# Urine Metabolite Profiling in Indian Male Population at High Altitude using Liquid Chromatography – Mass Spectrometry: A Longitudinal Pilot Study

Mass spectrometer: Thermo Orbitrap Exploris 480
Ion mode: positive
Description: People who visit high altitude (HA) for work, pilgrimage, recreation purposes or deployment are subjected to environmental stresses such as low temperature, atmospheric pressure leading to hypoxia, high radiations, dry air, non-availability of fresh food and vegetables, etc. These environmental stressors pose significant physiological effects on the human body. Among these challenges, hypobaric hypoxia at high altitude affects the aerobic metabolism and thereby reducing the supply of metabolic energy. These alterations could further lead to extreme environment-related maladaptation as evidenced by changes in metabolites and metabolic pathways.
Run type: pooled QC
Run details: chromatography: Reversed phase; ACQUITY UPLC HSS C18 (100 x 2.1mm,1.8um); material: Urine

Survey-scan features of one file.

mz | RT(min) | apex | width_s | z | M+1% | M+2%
319.1289 | 6.65 | 1.4e7 | 5 | - | - | -
362.1634 | 6.65 | 1.4e7 | 4 | - | - | -
468.2442 | 6.65 | 1.3e7 | 8 | 1 | 23 | -
586.2858 | 6.65 | 1.2e7 | 4 | - | - | -
255.1592 | 6.65 | 1.1e7 | 18 | - | - | -
354.1760 | 6.65 | 1.1e7 | 4 | - | - | -
217.1587 | 6.65 | 1.0e7 | 5 | - | - | -
393.2387 | 6.65 | 1.0e7 | 4 | - | - | -
423.1653 | 6.65 | 8.3e6 | 8 | - | - | -
498.1973 | 6.65 | 8.3e6 | 4 | - | - | -
269.1497 | 6.65 | 8.1e6 | 9 | - | - | -
283.1541 | 6.65 | 7.9e6 | 5 | - | - | -
414.2489 | 6.65 | 7.6e6 | 4 | - | - | -
448.2545 | 6.65 | 7.6e6 | 5 | 1 | 30 | -
398.1998 | 6.65 | 7.4e6 | 5 | - | - | -
346.1862 | 6.65 | 7.4e6 | 7 | - | - | -
418.2802 | 6.65 | 6.9e6 | 11 | 1 | 21 | -
466.2285 | 6.65 | 6.5e6 | 15 | - | - | -
219.1744 | 6.65 | 5.6e6 | 9 | - | - | -
396.1867 | 6.65 | 5.2e6 | 7 | - | - | -
429.1870 | 6.65 | 4.7e6 | 9 | - | - | -
483.1476 | 6.65 | 4.7e6 | 4 | - | - | -
487.2283 | 6.65 | 4.5e6 | 7 | - | - | -
412.2331 | 6.65 | 4.4e6 | 4 | - | - | -
155.1067 | 6.65 | 3.6e6 | 7 | - | - | -
171.1380 | 6.65 | 3.6e6 | 12 | - | - | -
275.1855 | 6.65 | 3.4e6 | 7 | - | - | -
201.1639 | 6.65 | 3.2e6 | 10 | - | - | -
415.1966 | 6.65 | 2.9e6 | 17 | - | - | -
475.2006 | 6.65 | 2.7e6 | 23 | - | - | -
241.1436 | 6.65 | 2.6e6 | 18 | - | - | -
418.2075 | 6.65 | 2.6e6 | 10 | - | - | -
315.1803 | 6.65 | 2.5e6 | 21 | - | - | -
356.2434 | 6.67 | 2.1e7 | 5 | - | - | -
476.1766 | 6.67 | 1.6e7 | 5 | 1 | 26 | -
211.1330 | 6.67 | 1.5e7 | 14 | - | - | -
290.1786 | 6.67 | 1.2e7 | 6 | - | - | -
443.1551 | 6.67 | 1.1e7 | 5 | - | - | -
356.1892 | 6.67 | 9.6e6 | 4 | - | - | -
492.1715 | 6.67 | 9.5e6 | 4 | - | - | -
334.2048 | 6.67 | 8.9e6 | 4 | - | - | -
376.1868 | 6.67 | 8.7e6 | 4 | - | - | -
339.1916 | 6.67 | 8.1e6 | 4 | - | - | -
425.1444 | 6.67 | 5.1e6 | 6 | - | - | -
143.1067 | 6.67 | 4.8e6 | 4 | - | - | -
416.1918 | 6.67 | 4.8e6 | 6 | - | - | -
551.2237 | 6.67 | 4.6e6 | 4 | - | - | -
257.1749 | 6.67 | 4.3e6 | 19 | - | - | -
291.1262 | 6.67 | 3.9e6 | 5 | - | - | -
330.1913 | 6.67 | 2.7e6 | 15 | - | - | -
151.0754 | 6.67 | 2.6e6 | 10 | - | - | -
487.1924 | 6.69 | 2.3e7 | 4 | - | - | -
172.0757 | 6.69 | 1.8e7 | 5 | - | - | -
292.1942 | 6.69 | 1.5e7 | 6 | 1 | 15 | -
538.2286 | 6.69 | 1.1e7 | 5 | 1 | 34 | -
207.1016 | 6.69 | 1.0e7 | 10 | - | - | -
130.0651 | 6.69 | 9.0e6 | 5 | - | - | -
294.1337 | 6.69 | 7.2e6 | 4 | - | - | -
705.2503 | 6.69 | 6.7e6 | 4 | - | - | -
512.2128 | 6.69 | 5.6e6 | 4 | - | - | -
258.1336 | 6.69 | 5.1e6 | 10 | - | - | -
296.1857 | 6.69 | 4.9e6 | 13 | - | - | -
529.2393 | 6.69 | 4.5e6 | 4 | - | - | -
283.1178 | 6.69 | 4.0e6 | 5 | - | - | -
334.1685 | 6.69 | 3.9e6 | 5 | - | - | -
265.1061 | 6.69 | 3.0e6 | 6 | - | - | -
282.1337 | 6.69 | 2.8e6 | 7 | - | - | -
530.2057 | 6.70 | 1.8e7 | 5 | 1 | 24 | -
699.2394 | 6.70 | 1.7e7 | 4 | 1 | 35 | -
115.0541 | 6.70 | 1.1e7 | 4 | - | - | -
316.2119 | 6.70 | 1.1e7 | 4 | - | - | -
667.2495 | 6.70 | 8.6e6 | 4 | - | - | -
491.1933 | 6.70 | 6.7e6 | 5 | - | - | -
324.1807 | 6.70 | 6.1e6 | 4 | - | - | -
451.2177 | 6.70 | 5.4e6 | 8 | - | - | -
246.0893 | 6.70 | 5.2e6 | 4 | - | - | -
171.0573 | 6.70 | 5.2e6 | 4 | - | - | -
142.0651 | 6.70 | 5.0e6 | 4 | - | - | -
547.2137 | 6.70 | 4.8e6 | 5 | - | - | -
289.1647 | 6.70 | 4.1e6 | 6 | - | - | -
374.1634 | 6.70 | 4.0e6 | 7 | - | - | -
197.0809 | 6.70 | 3.8e6 | 5 | - | - | -
146.0601 | 6.70 | 3.2e6 | 4 | - | - | -
183.1380 | 6.70 | 2.9e6 | 5 | - | - | -
446.3114 | 6.70 | 2.7e6 | 7 | - | - | -
131.0492 | 6.72 | 2.3e7 | 4 | - | - | -
370.2227 | 6.72 | 1.7e7 | 8 | 1 | 22 | -
206.0813 | 6.72 | 1.3e7 | 4 | - | - | -
314.1963 | 6.72 | 1.3e7 | 4 | - | - | -
789.3803 | 6.72 | 8.6e6 | 4 | 1 | 65 | -
301.1184 | 6.72 | 6.1e6 | 4 | - | - | -
189.0911 | 6.72 | 5.3e6 | 8 | - | - | -
293.1383 | 6.72 | 5.1e6 | 6 | - | - | -
135.1169 | 6.72 | 4.3e6 | 11 | - | - | -
372.1842 | 6.72 | 3.6e6 | 7 | - | - | -
346.2589 | 6.72 | 3.5e6 | 8 | - | - | -
387.2017 | 6.74 | 2.1e7 | 4 | - | - | -
449.2317 | 6.74 | 1.5e7 | 4 | - | - | -
418.1711 | 6.74 | 1.1e7 | 6 | - | - | -
225.1122 | 6.74 | 1.0e7 | 5 | - | - | -
243.1228 | 6.74 | 8.2e6 | 8 | - | - | -
398.2542 | 6.74 | 7.4e6 | 6 | - | - | -
441.1760 | 6.74 | 7.1e6 | 5 | - | - | -
303.1627 | 6.74 | 6.8e6 | 17 | - | - | -
231.1381 | 6.74 | 5.8e6 | 4 | - | - | -
165.0910 | 6.74 | 5.4e6 | 8 | - | - | -
351.2167 | 6.74 | 3.2e6 | 8 | - | - | -
130.0498 | 6.75 | 1.9e7 | 3 | - | - | -
360.2383 | 6.75 | 1.6e7 | 6 | 1 | 16 | -
195.1380 | 6.75 | 1.6e7 | 4 | - | - | -
429.1735 | 6.75 | 1.4e7 | 4 | - | - | -
149.1325 | 6.75 | 1.3e7 | 4 | - | - | -
364.1968 | 6.75 | 1.1e7 | 7 | - | - | -
347.1702 | 6.75 | 9.8e6 | 4 | - | - | -
387.1653 | 6.75 | 8.6e6 | 3 | - | - | -
318.2276 | 6.75 | 8.6e6 | 8 | - | - | -
213.1486 | 6.75 | 8.2e6 | 4 | - | - | -
467.2238 | 6.75 | 8.1e6 | 5 | - | - | -
447.0924 | 6.75 | 7.4e6 | 3 | - | - | -
452.2490 | 6.75 | 5.9e6 | 5 | - | - | -
177.1275 | 6.75 | 5.5e6 | 14 | - | - | -
362.2539 | 6.75 | 5.4e6 | 3 | - | - | -
443.1916 | 6.75 | 5.2e6 | 7 | - | - | -
408.1867 | 6.75 | 5.1e6 | 7 | - | - | -
425.1809 | 6.75 | 4.8e6 | 11 | - | - | -
199.1330 | 6.75 | 3.4e6 | 10 | - | - | -
417.2124 | 6.75 | 3.3e6 | 9 | - | - | -
147.1169 | 6.75 | 2.6e6 | 20 | - | - | -
473.2318 | 6.77 | 1.7e7 | 3 | - | - | -
677.3489 | 6.77 | 8.5e6 | 4 | - | - | -
515.1873 | 6.77 | 6.5e6 | 9 | - | - | -
487.2282 | 6.77 | 4.8e6 | 9 | - | - | -
264.1629 | 6.77 | 4.1e6 | 5 | - | - | -
226.3709 | 6.78 | 1.2e7 | 10 | - | - | -
432.3476 | 6.78 | 8.3e6 | 4 | - | - | -
225.1599 | 6.78 | 5.2e6 | 5 | - | - | -
303.1334 | 6.78 | 4.4e6 | 5 | - | - | -
316.2231 | 6.78 | 4.1e6 | 4 | - | - | -
197.1285 | 6.78 | 2.6e6 | 10 | - | - | -
384.2244 | 6.80 | 2.3e7 | 5 | - | - | -
272.1629 | 6.80 | 2.2e7 | 4 | - | - | -
173.0557 | 6.80 | 2.1e7 | 5 | - | - | -
563.3052 | 6.80 | 1.7e7 | 4 | 1 | 20 | -
228.1959 | 6.80 | 1.6e7 | 6 | - | - | -
444.2231 | 6.80 | 1.4e7 | 4 | 1 | 31 | -
308.1529 | 6.80 | 9.1e6 | 4 | - | - | -
309.1212 | 6.80 | 8.0e6 | 5 | - | - | -
142.1227 | 6.80 | 7.2e6 | 5 | - | - | -
226.1439 | 6.80 | 6.3e6 | 6 | - | - | -
145.0608 | 6.80 | 5.1e6 | 5 | - | - | -
346.2228 | 6.80 | 4.6e6 | 6 | - | - | -
290.1539 | 6.80 | 2.6e6 | 7 | - | - | -
474.1973 | 6.82 | 1.1e7 | 6 | - | - | -
362.1998 | 6.82 | 8.2e6 | 6 | - | - | -
320.1855 | 6.82 | 5.9e6 | 3 | - | - | -
161.0598 | 6.82 | 3.5e6 | 4 | - | - | -
317.1418 | 6.82 | 3.0e6 | 8 | - | - | -
603.3125 | 6.83 | 5.8e6 | 10 | - | - | -
416.2647 | 6.83 | 5.1e6 | 9 | - | - | -
492.2443 | 6.83 | 4.5e6 | 19 | - | - | -
476.2129 | 6.83 | 3.9e6 | 8 | - | - | -
422.1846 | 6.83 | 3.6e6 | 5 | - | - | -
392.2283 | 6.83 | 3.2e6 | 11 | - | - | -
319.1654 | 6.83 | 2.9e6 | 5 | - | - | -
361.1860 | 6.83 | 2.8e6 | 7 | - | - | -
414.1952 | 6.83 | 2.7e6 | 5 | - | - | -
593.2345 | 6.83 | 2.5e6 | 5 | - | - | -
181.0860 | 6.85 | 2.3e7 | 4 | - | - | -
151.0754 | 6.85 | 1.8e7 | 5 | - | - | -
265.1435 | 6.85 | 1.5e7 | 5 | 1 | 28 | -
460.2183 | 6.85 | 1.5e7 | 5 | 1 | 26 | -
163.0754 | 6.85 | 8.1e6 | 5 | - | - | -
290.1423 | 6.85 | 7.0e6 | 9 | - | - | -
205.1224 | 6.85 | 6.9e6 | 5 | - | - | -
526.2317 | 6.85 | 6.3e6 | 6 | 1 | 29 | -
362.1745 | 6.85 | 5.8e6 | 5 | - | - | -
404.1556 | 6.85 | 5.7e6 | 4 | - | - | -
342.1912 | 6.85 | 5.3e6 | 6 | - | - | -
375.2017 | 6.85 | 5.2e6 | 7 | - | - | -
326.1964 | 6.85 | 3.7e6 | 5 | - | - | -
431.1914 | 6.85 | 3.0e6 | 6 | - | - | -
463.1578 | 6.86 | 1.2e7 | 4 | - | - | -
554.2346 | 6.86 | 1.1e7 | 4 | - | - | -
247.1329 | 6.86 | 1.0e7 | 5 | - | - | -
591.3180 | 6.86 | 1.0e7 | 4 | - | - | -
488.2493 | 6.86 | 6.8e6 | 9 | 1 | 27 | -
312.1808 | 6.86 | 5.6e6 | 4 | - | - | -
164.0377 | 6.86 | 5.1e6 | 11 | - | - | -
275.1854 | 6.86 | 4.7e6 | 5 | - | - | -
284.1493 | 6.86 | 4.6e6 | 8 | - | - | -
173.0962 | 6.86 | 3.2e6 | 5 | - | - | -
340.2119 | 6.86 | 2.7e6 | 10 | - | - | -
197.1173 | 6.86 | 2.6e6 | 10 | - | - | -
356.2434 | 6.88 | 2.0e7 | 6 | 1 | 25 | -
452.1919 | 6.88 | 1.9e7 | 5 | 1 | 24 | -
450.1762 | 6.88 | 1.6e7 | 4 | 1 | 22 | -
209.1173 | 6.88 | 1.6e7 | 5 | - | - | -
191.1068 | 6.88 | 1.1e7 | 5 | - | - | -
324.1806 | 6.88 | 8.8e6 | 8 | - | - | -
176.0707 | 6.88 | 7.4e6 | 4 | - | - | -
